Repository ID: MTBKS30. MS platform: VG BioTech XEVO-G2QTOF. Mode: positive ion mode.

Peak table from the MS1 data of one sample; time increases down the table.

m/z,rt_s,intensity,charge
141.962,180,1.2e2,-
517.110,180,1.1e2,-
327.122,180,2.2e2,-
147.047,180,1.0e2,-
487.113,180,1.0e2,-
387.147,180,2.8e2,-
595.166,180,2.6e2,-
517.147,180,2.4e2,-
347.126,180,2.1e2,-
154.991,180,1.4e2,-
721.155,180,1.2e2,-
493.213,180,2.0e2,-
494.225,180,1.3e2,-
236.135,180,1.0e2,-
691.180,181,3.4e2,-
182.986,181,2.8e2,-
235.133,181,2.4e2,-
387.197,181,2.0e2,-
112.017,181,1.7e2,-
110.020,181,3.2e2,-
130.157,181,2.7e2,-
236.073,181,1.5e2,-
169.976,181,2.7e2,-
447.110,181,1.3e2,-
199.985,181,1.2e2,-
356.096,181,1.1e2,-
130.159,182,3.5e2,-
365.140,182,3.2e2,-
111.020,182,2.9e2,-
171.992,182,2.1e2,-
692.189,182,1.8e2,-
509.213,182,1.5e2,-
127.075,182,1.6e2,-
154.988,182,1.3e2,-
693.184,182,1.3e2,-
266.156,182,1.3e2,-
251.141,182,1.9e2,-
279.139,182,1.5e2,-
494.213,182,1.1e2,-
270.005,183,2.8e2,-
148.058,183,1.6e2,-
191.073,183,1.4e2,-
761.095,183,1.0e2,-
551.132,185,3.1e2,-
747.146,185,2.8e2,-
763.101,185,2.7e2,-
731.167,185,2.3e2,-
561.607,185,2.2e2,-
135.042,185,2.0e2,-
708.201,185,1.3e2,-
265.151,187,3.5e2,-
461.227,187,2.0e2,-
736.649,187,1.6e2,-
153.087,187,1.4e2,-
129.054,187,1.4e2,-
449.044,187,1.2e2,-
374.066,187,1.1e2,-
498.006,188,2.0e2,1
153.094,188,1.8e2,-
474.259,188,3.7e2,1
374.078,188,3.6e2,-
757.222,188,1.9e2,1
387.207,188,1.0e2,-
597.179,189,3.0e2,-
561.159,189,1.3e2,-
517.125,190,2.7e2,-
454.022,190,2.3e2,-
130.050,190,2.0e2,-
171.993,190,1.7e2,-
675.177,190,1.6e2,-
394.063,190,1.6e2,-
186.953,190,2.2e2,-
113.964,190,1.9e2,-
454.030,190,1.3e2,-
535.145,191,2.6e2,-
693.200,191,1.5e2,-
319.120,191,1.2e2,-
156.967,191,1.1e2,-
726.213,191,1.5e2,-
611.167,191,1.9e2,-
710.191,191,1.9e2,-
693.212,191,1.5e2,-
238.057,191,1.5e2,-
183.101,191,1.4e2,-
139.037,191,1.1e2,-
393.047,192,2.8e2,-
366.174,192,1.5e2,-
225.145,192,1.2e2,-
220.105,192,1.2e2,-
642.188,192,1.1e2,-
354.089,192,2.9e2,-
177.055,193,1.8e2,-
127.074,194,2.2e2,-
707.188,194,2.2e2,-
308.091,194,1.8e2,-
199.987,194,1.4e2,-
190.958,194,1.4e2,-
171.147,194,1.4e2,-
89.505,194,1.2e2,-
208.144,194,1.1e2,-
337.096,194,1.0e2,-
128.951,195,3.0e2,-
171.066,195,1.4e2,-
200.130,195,2.7e2,-
141.959,196,2.4e2,-
421.184,196,1.5e2,-
171.997,196,1.3e2,-
129.018,197,1.5e2,-
154.990,197,2.6e2,-
405.165,197,2.4e2,-
251.140,197,1.6e2,-
470.225,197,1.3e2,-
182.082,198,3.3e2,-
504.187,198,2.5e2,-
145.049,198,1.8e2,-
454.026,198,1.5e2,-
356.102,198,2.0e2,-
158.002,198,2.0e2,-
595.171,198,3.7e2,-
461.136,198,2.4e2,-
302.125,198,1.8e2,-
127.076,198,1.7e2,-
424.187,198,1.4e2,-
169.978,199,3.0e2,-
478.650,199,2.9e2,-
171.993,199,2.2e2,-
127.038,199,1.5e2,-
112.017,199,1.1e2,-
133.067,199,1.1e2,-
265.156,199,1.1e2,-
140.071,199,1.8e2,-
405.173,199,1.7e2,-
206.083,199,1.6e2,-
596.165,199,1.1e2,-
130.966,199,3.7e2,-
186.956,199,2.6e2,-
141.955,199,1.3e2,-
202.948,199,2.0e2,-
175.088,199,1.5e2,-
227.127,199,1.5e2,-
161.061,199,1.4e2,-
871.234,199,1.4e2,-
110.020,200,3.7e2,-
193.086,200,2.5e2,-
395.074,200,1.9e2,-
153.129,200,1.2e2,-
469.151,200,2.4e2,-
130.963,200,2.2e2,-
425.080,200,1.5e2,-
158.000,200,1.4e2,-
492.188,200,1.3e2,-
707.185,201,2.8e2,-
128.951,201,2.3e2,-
517.140,201,1.9e2,-
578.257,201,1.6e2,-
127.074,201,1.5e2,-
312.120,201,1.1e2,-
169.976,201,2.2e2,-
292.171,201,1.3e2,-
308.094,201,1.1e2,-
171.101,201,1.1e2,-
197.115,201,1.9e2,-
158.003,201,1.6e2,-
153.091,201,1.4e2,-
186.952,201,2.7e2,-
175.148,201,2.0e2,-
710.197,201,1.8e2,-
408.018,202,2.1e2,-
188.955,202,1.2e2,-
470.660,202,3.6e2,-
709.213,202,2.7e2,-
288.014,202,2.4e2,-
212.164,202,2.4e2,-
173.132,202,1.7e2,-
377.082,202,1.6e2,-
157.050,204,3.5e2,-
148.060,204,2.6e2,-
374.076,204,2.6e2,-
1116.188,204,2.5e2,-
270.003,204,2.3e2,-
763.128,204,2.0e2,-
191.143,204,1.8e2,-
373.125,204,1.6e2,-
139.040,205,3.0e2,-
175.060,205,2.8e2,-
425.086,205,1.6e2,-
147.046,205,1.2e2,-
207.067,206,3.7e2,-
478.147,206,1.4e2,-
470.664,207,2.0e2,-
171.990,207,1.6e2,-
705.170,207,1.2e2,-
163.108,207,3.7e2,-
470.157,207,1.8e2,-
308.091,207,1.5e2,-
164.116,207,1.0e2,-
515.117,208,2.1e2,-
182.984,208,2.0e2,-
251.140,208,1.3e2,-
325.071,208,1.9e2,-
165.126,208,3.0e2,-
179.143,208,2.5e2,-
154.990,208,2.3e2,-
440.110,208,2.2e2,-
369.193,208,1.9e2,-
151.150,208,1.9e2,-
141.959,208,1.6e2,-
612.176,208,1.2e2,-
95.085,209,2.2e2,-
400.218,209,1.7e2,-
734.337,209,1.4e2,-
123.081,209,1.8e2,-
353.093,209,1.7e2,-
223.133,209,1.1e2,-
596.181,210,1.1e2,-
165.054,212,1.2e2,-
409.122,213,1.2e2,-
110.018,213,2.5e2,-
128.947,213,1.7e2,-
113.966,213,1.3e2,-
182.962,213,1.2e2,-
179.030,213,1.0e2,-
181.047,214,3.5e2,-
319.079,214,1.8e2,-
227.129,214,1.1e2,-
128.953,214,2.2e2,-
169.980,214,2.9e2,-
345.131,214,2.9e2,-
199.988,214,1.4e2,-
627.152,214,1.3e2,-
542.671,215,1.2e2,-
345.134,215,2.1e2,-
432.152,215,1.4e2,-
181.051,215,1.6e2,-
158.004,215,1.2e2,-
803.180,215,1.1e2,-
504.185,216,2.2e2,-
251.141,216,1.2e2,-
401.170,216,2.7e2,-
342.136,216,3.0e2,-
130.049,216,1.8e2,-
205.087,216,1.8e2,-
803.209,216,1.8e2,-
319.119,216,1.6e2,-
207.065,217,1.2e2,-
110.020,217,3.2e2,-
522.200,217,2.2e2,-
147.930,217,1.7e2,-
191.140,217,1.4e2,-
113.964,217,1.2e2,-
141.955,217,1.5e2,-
497.244,217,1.1e2,-
534.674,218,1.7e2,2
202.951,218,1.5e2,-
493.591,218,1.2e2,-
485.592,218,1.2e2,-
535.189,218,1.1e2,-
563.189,218,1.6e2,-
209.157,218,1.2e2,-
935.214,219,1.3e2,-
391.085,219,2.4e2,-
167.108,219,1.9e2,-
333.197,219,1.4e2,-
935.253,219,2.7e2,-
494.584,219,2.2e2,-
355.108,219,2.0e2,-
449.116,219,1.9e2,-
233.096,219,1.4e2,-
709.197,219,1.2e2,-
588.264,219,1.2e2,-
171.992,220,2.5e2,-
181.123,220,1.4e2,-
289.073,220,1.3e2,-
141.088,220,1.3e2,-
293.106,220,1.0e2,-
355.101,220,3.0e2,-
154.987,222,1.8e2,-
625.168,222,1.1e2,-
369.121,222,2.3e2,-
172.095,222,1.5e2,-
422.104,223,2.4e2,-
373.071,223,1.7e2,-
128.106,223,1.6e2,-
935.234,223,2.0e2,-
373.065,223,1.4e2,-
393.056,223,1.4e2,-
506.605,223,1.3e2,-
355.092,223,1.2e2,-
175.060,223,1.1e2,-
391.078,224,3.3e2,-
393.077,224,1.6e2,-
156.966,224,1.4e2,-
527.620,224,2.0e2,-
613.169,224,1.2e2,-
295.096,225,2.0e2,-
933.296,225,1.6e2,-
443.212,225,1.1e2,-
465.098,225,2.0e2,-
517.134,226,3.5e2,-
518.629,226,1.1e2,-
202.949,226,1.0e2,-
154.992,226,1.5e2,-
107.084,226,1.1e2,-
137.094,227,2.4e2,-
549.172,227,1.3e2,-
933.226,227,2.4e2,-
164.072,227,1.5e2,-
417.174,227,1.4e2,-
112.017,228,2.2e2,-
158.000,228,1.3e2,-
153.127,228,1.5e2,-
474.223,228,1.1e2,-
198.116,230,1.1e2,-
164.045,230,1.1e2,-
574.282,230,1.1e2,-
148.060,230,1.1e2,-
209.152,230,3.6e2,-
325.069,230,3.3e2,-
182.985,230,2.9e2,-
484.141,231,2.1e2,-
223.134,231,1.1e2,-
355.100,231,2.0e2,-
533.266,231,1.8e2,-
387.202,231,2.6e2,-
171.992,231,2.3e2,-
365.139,231,2.1e2,-
932.240,231,1.4e2,-
918.242,231,1.1e2,-
197.114,232,3.7e2,-
572.284,232,3.5e2,-
645.194,232,1.1e2,-
425.156,232,2.8e2,-
573.269,233,1.8e2,-
208.141,233,1.5e2,-
169.977,233,2.8e2,-
182.981,233,1.8e2,-
443.214,233,1.6e2,-
167.106,233,1.2e2,-
308.092,233,1.1e2,-
632.221,233,3.6e2,-
777.251,233,3.1e2,-
128.953,233,1.5e2,-
443.224,233,1.2e2,-
325.062,234,2.6e2,-
449.110,234,2.4e2,-
113.961,234,1.5e2,-
649.106,234,1.1e2,-
627.176,234,2.9e2,-
181.123,234,2.1e2,-
123.079,234,1.6e2,-
147.120,234,1.2e2,-
163.128,236,2.1e2,-
163.135,236,3.0e2,-
169.974,236,1.8e2,-
301.035,236,1.5e2,-
155.108,236,1.4e2,-
533.255,237,2.9e2,-
370.244,237,2.6e2,-
223.135,237,1.4e2,-
183.096,237,1.3e2,-
947.273,239,1.2e2,-
308.082,239,1.2e2,-
206.085,239,2.0e2,-
253.143,239,2.0e2,-
834.286,239,1.5e2,-
130.049,239,1.1e2,-
182.084,239,1.0e2,-
343.091,240,2.6e2,-
184.987,240,1.5e2,-
183.101,240,1.5e2,-
507.204,240,1.1e2,-
343.078,240,2.1e2,-
252.086,240,1.4e2,-
224.165,240,1.3e2,-
171.998,240,1.3e2,-
652.236,241,1.6e2,-
155.103,241,1.6e2,-
506.217,241,1.3e2,-
128.950,241,2.5e2,-
112.019,241,1.6e2,-
147.047,241,1.6e2,-
391.155,241,1.2e2,-
734.327,241,3.7e2,-
227.181,242,1.8e2,-
917.660,242,2.8e2,-
916.909,242,2.3e2,2
227.162,242,1.1e2,-
171.991,242,2.7e2,-
225.148,242,1.7e2,-
611.601,242,1.3e2,-
733.518,242,2.4e2,1
158.001,242,1.8e2,-
283.155,242,1.2e2,-
141.091,242,1.1e2,-
148.065,242,1.1e2,-
734.133,242,3.2e2,-
917.150,242,2.8e2,-
154.989,242,2.1e2,-
147.042,242,1.3e2,-
917.418,242,1.0e2,-
